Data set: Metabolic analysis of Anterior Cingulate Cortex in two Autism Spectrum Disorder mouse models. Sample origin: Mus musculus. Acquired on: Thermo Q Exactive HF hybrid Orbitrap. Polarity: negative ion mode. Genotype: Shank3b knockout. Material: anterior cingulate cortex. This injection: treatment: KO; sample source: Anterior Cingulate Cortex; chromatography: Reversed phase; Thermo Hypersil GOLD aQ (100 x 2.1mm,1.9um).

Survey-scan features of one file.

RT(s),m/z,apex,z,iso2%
438,160.939,2.1e5,-,-
438,236.036,1.7e5,-,-
438,235.038,1.1e5,-,-
438,323.089,2.8e5,1,-
439,116.907,1.6e5,-,-
439,115.899,1.4e5,-,-
439,234.914,1.1e5,-,-
439,234.908,1.1e5,-,-
441,235.913,1.3e5,-,-
442,235.909,2.1e5,-,-
442,234.912,1.3e5,-,-
442,115.898,1.6e5,-,-
443,160.939,2.0e5,-,-
443,115.924,1.7e5,-,-
444,135.046,2.4e5,-,-
444,116.907,1.7e5,-,-
445,235.985,1.5e5,-,-
445,236.043,1.6e5,-,-
445,116.952,1.7e5,-,-
445,115.944,1.6e5,-,-
446,235.913,1.1e5,-,-
446,160.939,1.9e5,-,-
446,991.475,1.1e5,2,-
446,236.039,2.1e5,-,-
446,235.041,1.3e5,-,-
447,235.906,1.8e5,-,-
448,116.931,2.2e5,-,-
449,236.036,1.5e5,1,-
449,234.982,1.4e5,-,-
449,116.951,1.3e5,-,-
449,235.038,1.1e5,-,-
450,115.923,2.1e5,-,-
450,455.099,1.8e5,1,-
450,234.910,1.2e5,-,-
451,500.205,1.3e5,2,-
452,235.912,1.5e5,-,-
453,236.044,1.2e5,-,-
454,116.953,1.4e5,-,-
454,116.907,1.2e5,-,-
454,115.900,1.1e5,-,-
456,236.040,2.0e5,-,-
457,235.907,2.0e5,-,-
457,234.909,1.2e5,-,-
458,862.281,1.8e5,2,-
458,115.943,1.6e5,1,13
458,235.912,1.3e5,-,-
458,115.900,1.1e5,-,-
458,116.907,1.0e5,-,-
459,202.109,1.2e6,1,-
459,183.005,1.1e5,-,-
460,933.962,1.0e5,2,-
460,116.906,1.5e5,-,-
460,115.898,1.5e5,-,-
460,234.910,1.2e5,-,-
461,236.038,2.0e5,-,-
461,235.040,1.3e5,-,-
461,235.906,1.5e5,-,-
462,160.939,1.8e5,-,-
465,115.923,1.9e5,-,-
465,116.931,1.8e5,-,-
465,1183.786,2.6e5,1,-
466,236.044,1.1e5,-,-
466,112.052,6.1e5,-,-
466,1184.036,3.1e5,2,-
466,235.963,1.4e5,-,-
466,283.257,1.2e5,-,-
466,1184.287,3.5e5,1,-
466,236.040,2.0e5,-,-
466,235.042,1.3e5,-,-
466,235.906,1.8e5,-,-
466,115.898,1.5e5,-,-
466,116.905,1.5e5,-,-
466,1183.535,1.2e5,-,-
466,234.908,1.1e5,-,-
467,121.030,8.0e5,-,-
467,100.934,7.2e5,-,-
468,236.036,1.4e5,-,-
468,235.038,1.1e5,-,-
468,121.030,1.1e6,-,-
468,235.910,2.0e5,-,-
468,116.906,1.6e5,-,-
468,115.899,1.6e5,-,-
468,234.913,1.2e5,-,-
468,990.983,1.3e5,2,-
470,235.909,2.0e5,-,-
470,160.939,1.8e5,-,-
470,236.036,1.2e5,-,-
471,115.945,1.4e5,-,-
471,116.953,1.3e5,-,-
471,235.913,1.1e5,-,-
472,236.043,1.6e5,-,-
472,115.900,1.5e5,-,-
472,116.907,1.4e5,-,-
472,236.039,2.0e5,-,-
474,235.905,1.3e5,-,-
474,115.943,1.7e5,-,-
474,116.951,1.6e5,-,-
475,115.924,1.8e5,-,-
475,275.105,1.2e5,-,-
476,599.288,3.0e5,2,-
476,236.036,1.3e5,-,-
478,115.945,1.5e5,-,-
478,100.934,6.9e5,-,-
480,200.130,1.3e5,-,-
480,235.907,1.9e5,-,-
480,115.898,1.7e5,-,-
480,234.909,1.2e5,-,-
481,116.953,1.4e5,-,-
482,115.898,1.7e5,-,-
482,116.906,1.5e5,-,-
483,235.912,1.7e5,-,-
483,115.899,1.6e5,-,-
483,116.907,1.5e5,-,-
483,236.093,1.2e6,1,-
484,236.040,2.0e5,-,-
484,115.944,1.7e5,-,-
486,234.914,1.1e5,-,-
486,134.048,1.7e5,-,-
486,116.931,1.5e5,-,-
487,116.952,1.5e5,-,-
487,235.041,1.4e5,-,-
488,145.088,1.3e5,-,-
489,724.328,1.0e5,2,-
490,168.104,1.4e5,-,-
490,115.077,5.7e5,1,-
491,235.907,2.0e5,-,-
491,234.909,1.2e5,-,-
492,889.405,3.3e5,2,-
493,115.898,1.9e5,-,-
493,236.038,2.0e5,-,-
493,115.943,1.8e5,-,-
493,116.951,1.6e5,-,-
493,255.089,3.6e5,-,-
494,375.132,2.6e5,1,-
494,160.939,1.7e5,-,-
494,235.910,1.9e5,-,-
495,358.199,1.2e5,-,-
495,234.982,1.2e5,-,-
495,235.043,1.3e5,-,-
496,115.923,2.1e5,-,-
496,116.931,1.7e5,-,-
496,234.913,1.1e5,-,-
496,236.035,1.1e5,-,-
496,564.285,2.7e5,2,-
496,115.900,1.6e5,-,-
496,116.907,1.3e5,-,-
497,235.988,1.4e5,-,-
497,235.985,1.2e5,-,-
497,236.038,1.9e5,-,-
497,115.943,1.9e5,-,-
497,116.951,1.6e5,-,-
497,235.040,1.3e5,-,-
498,1244.322,2.8e5,2,-
498,1244.072,2.1e5,2,-
498,235.913,1.2e5,-,-
499,235.909,1.9e5,-,-
499,234.912,1.2e5,-,-
499,151.041,1.1e5,-,-
500,115.923,2.0e5,-,-
500,116.906,1.6e5,-,-
500,116.931,1.6e5,-,-
500,236.043,1.5e5,-,-
500,235.985,1.1e5,-,-
500,115.944,1.9e5,-,-
500,116.953,1.5e5,-,-
500,235.044,1.0e5,-,-
501,235.906,1.5e5,-,-
502,115.898,1.9e5,-,-
502,235.987,1.4e5,-,-
502,115.943,1.9e5,-,-
502,116.951,1.5e5,-,-
503,159.103,1.1e5,-,-
503,236.043,1.7e5,-,-
504,115.924,1.8e5,-,-
504,115.899,1.7e5,-,-
504,115.945,1.8e5,-,-
505,116.952,1.5e5,-,-
505,115.917,1.1e5,-,-
505,116.931,1.7e5,-,-
506,234.911,1.2e5,-,-
507,115.917,1.0e5,-,-
507,100.934,8.8e5,-,-
507,116.907,1.2e5,-,-
508,236.040,1.9e5,-,-
509,115.943,2.0e5,-,-
509,116.951,1.6e5,-,-
509,235.988,1.3e5,-,-
510,115.900,1.5e5,-,-
511,383.942,1.7e5,-,-
511,115.898,1.9e5,-,-
511,116.906,1.5e5,-,-
513,115.923,2.2e5,-,-
513,115.944,1.9e5,-,-
513,116.931,1.8e5,-,-
514,171.103,6.5e5,-,-
514,160.939,1.9e5,-,-
514,115.916,1.1e5,-,-
515,115.900,1.6e5,-,-
515,235.912,1.4e5,-,-
515,116.907,1.2e5,-,-
517,115.943,2.0e5,-,-
517,173.119,2.6e5,-,-
517,115.916,1.1e5,-,-
518,235.911,1.5e5,-,-
518,115.944,2.0e5,-,-
518,116.952,1.6e5,-,-
518,1245.606,1.8e5,-,-
518,1245.355,1.2e5,2,-
519,1246.107,1.2e5,-,-
519,115.916,1.0e5,-,-
520,116.932,1.6e5,-,-
520,115.899,2.1e5,-,-
520,215.129,3.2e5,1,-
521,116.905,1.4e5,-,-
523,225.008,1.6e5,-,-
523,234.912,1.1e5,-,-
524,235.908,1.8e5,-,-
524,236.039,1.8e5,-,-
525,115.916,1.2e5,-,-
525,115.943,2.1e5,-,-
525,116.951,1.7e5,-,-
525,236.037,1.5e5,-,-
526,955.140,3.1e5,-,-
526,115.923,2.3e5,-,-
526,115.898,2.2e5,1,-
526,955.474,1.7e5,-,-
526,116.931,1.7e5,-,-
526,792.019,1.1e5,3,-
526,954.471,2.4e5,3,-
527,115.899,2.0e5,-,-
527,235.911,1.6e5,-,-
528,237.978,1.3e5,-,-
528,997.170,3.2e5,3,-
528,116.951,1.4e5,-,-
529,236.040,1.8e5,-,-
529,115.924,1.9e5,-,-
531,115.916,1.1e5,-,-
532,115.916,1.2e5,-,-
534,1301.624,1.1e5,1,-
534,234.909,1.1e5,-,-
534,237.978,1.4e5,-,-
534,236.037,1.7e5,-,-
535,1241.123,2.5e5,-,-
535,991.494,5.8e5,1,-
535,991.695,5.3e5,1,-
535,1254.099,4.0e5,1,-
535,992.096,2.7e5,-,-
535,826.078,2.1e5,-,-
535,707.779,2.0e5,-,-
535,826.244,1.7e5,-,-
535,384.939,1.5e5,-,-
535,235.911,1.5e5,-,-
535,1218.105,1.4e5,-,-
535,1245.365,1.3e5,-,-
535,708.209,1.3e5,-,-
535,116.933,1.3e5,-,-
535,1239.118,1.3e6,-,-
535,991.293,4.0e5,1,-
535,1253.349,1.8e5,2,-
535,137.765,1.3e5,-,-
535,137.709,1.1e5,-,-
536,991.895,4.4e5,-,-
536,708.066,2.2e5,-,-
536,991.094,1.9e5,-,-
536,236.041,1.7e5,-,-
536,708.352,1.2e5,-,-
536,1253.598,2.9e5,1,-
536,116.952,1.9e5,-,-
536,288.219,1.7e5,-,-
536,235.041,1.6e5,-,-
536,137.737,1.5e5,-,-
536,235.905,1.2e5,-,-
536,1245.616,1.2e5,-,-
536,826.412,1.2e5,-,-
536,826.579,1.2e5,-,-
536,116.931,1.9e5,-,-
536,707.922,1.8e5,-,-
537,325.024,5.3e5,-,-
537,115.899,2.5e5,-,-
537,231.065,2.2e5,-,-
537,327.019,1.5e5,-,-
537,326.021,7.1e5,-,-
537,116.907,1.8e5,-,-
537,551.219,1.8e5,1,-
537,825.910,1.7e5,-,-
537,248.987,1.6e5,-,-
537,235.963,1.2e5,-,-
538,1245.113,1.4e5,-,-
538,273.129,1.9e5,-,-
538,149.066,1.7e5,-,-
538,149.070,1.2e5,-,-
539,115.898,2.6e5,-,-
539,185.119,2.0e5,-,-
539,264.910,1.2e5,-,-
541,115.943,2.6e5,-,-
541,1153.086,1.3e5,-,-
541,948.279,1.3e5,-,-
542,1186.102,1.0e6,1,-
542,116.951,1.9e5,-,-
542,236.039,1.7e5,-,-
542,1185.350,1.2e6,2,-
542,1185.100,6.4e5,-,-
542,1153.587,2.9e5,-,-
542,1154.087,1.9e5,-,-
542,1186.854,1.6e5,-,-
542,235.963,1.1e5,-,-
543,115.898,2.5e5,-,-
543,1153.335,1.8e5,2,-
543,325.094,1.4e5,-,-
543,948.480,1.1e5,-,-
543,115.916,1.3e5,-,-
543,115.944,2.5e5,-,-
543,115.899,2.1e5,-,-
543,116.907,1.5e5,-,-
543,236.043,1.5e5,-,-
543,235.912,1.3e5,-,-
545,115.923,2.7e5,-,-
545,116.932,2.0e5,-,-
545,116.906,1.8e5,-,-
546,1076.884,1.4e5,-,-
546,138.020,6.7e5,1,-
547,115.944,2.4e5,-,-
547,115.916,1.3e5,-,-
547,1077.551,1.0e5,-,-
548,1077.218,1.6e5,-,-
548,1334.861,1.2e5,1,-
548,235.905,1.2e5,-,-
548,214.146,3.6e5,1,-
548,116.952,1.8e5,-,-
549,160.939,2.1e5,-,-
549,462.193,1.3e5,-,-
549,235.988,1.1e5,-,-
550,115.900,2.0e5,-,-
550,116.907,1.4e5,-,-
550,235.912,1.4e5,-,-
550,1335.363,1.3e5,-,-
550,115.898,2.5e5,-,-
550,235.909,1.6e5,-,-
550,185.155,1.2e5,-,-
551,115.944,2.3e5,-,-
552,235.906,1.2e5,-,-
552,235.038,1.3e5,-,-
553,115.916,1.4e5,-,-
555,241.218,1.3e5,-,-
555,116.931,1.9e5,-,-
556,115.923,2.7e5,-,-
556,236.042,1.5e5,-,-
556,115.916,1.2e5,-,-
556,115.899,2.4e5,-,-
556,116.907,1.6e5,-,-
557,237.978,1.1e5,-,-
557,115.944,2.4e5,-,-
557,116.952,1.7e5,-,-
558,115.916,1.3e5,-,-
559,987.829,1.8e5,-,-
559,236.037,1.3e5,-,-
560,986.826,2.0e5,3,-
560,363.106,1.3e5,-,-
560,987.495,2.7e5,1,-
560,115.943,2.4e5,-,-
560,948.811,1.5e5,1,-
561,115.917,1.2e5,-,-
561,144.046,3.8e5,-,-
561,1182.599,3.4e5,2,-
561,949.481,1.4e5,-,-
561,949.146,1.8e5,-,-
561,1182.349,1.7e5,-,-
562,1182.850,4.8e5,1,-
562,1183.351,3.2e5,-,-
563,116.953,1.6e5,-,-
564,115.943,2.5e5,-,-
564,116.951,1.7e5,-,-
565,115.916,1.2e5,-,-
565,159.103,1.6e5,-,-
566,115.898,2.5e5,-,-
566,116.906,1.7e5,-,-
566,235.908,1.6e5,-,-
566,115.917,1.1e5,-,-
566,1232.879,2.8e5,2,-
567,1232.627,2.2e5,2,-
568,116.907,1.7e5,-,-
568,235.912,1.3e5,-,-
568,115.944,2.4e5,-,-
570,115.916,1.4e5,-,-
570,316.780,1.8e5,-,-
571,116.952,1.7e5,-,-
573,235.908,1.5e5,-,-
574,116.931,1.8e5,-,-
574,922.399,1.5e5,-,-
575,885.785,1.7e5,-,-
576,962.767,2.0e5,-,-
576,763.332,1.8e5,-,-
576,922.734,1.6e5,-,-
576,1054.509,1.5e5,-,-
576,115.916,1.4e5,-,-
576,115.923,3.0e5,-,-
576,922.484,2.5e5,-,-
576,885.504,2.4e5,-,-
576,116.931,2.0e5,-,-
576,790.699,1.7e5,-,-
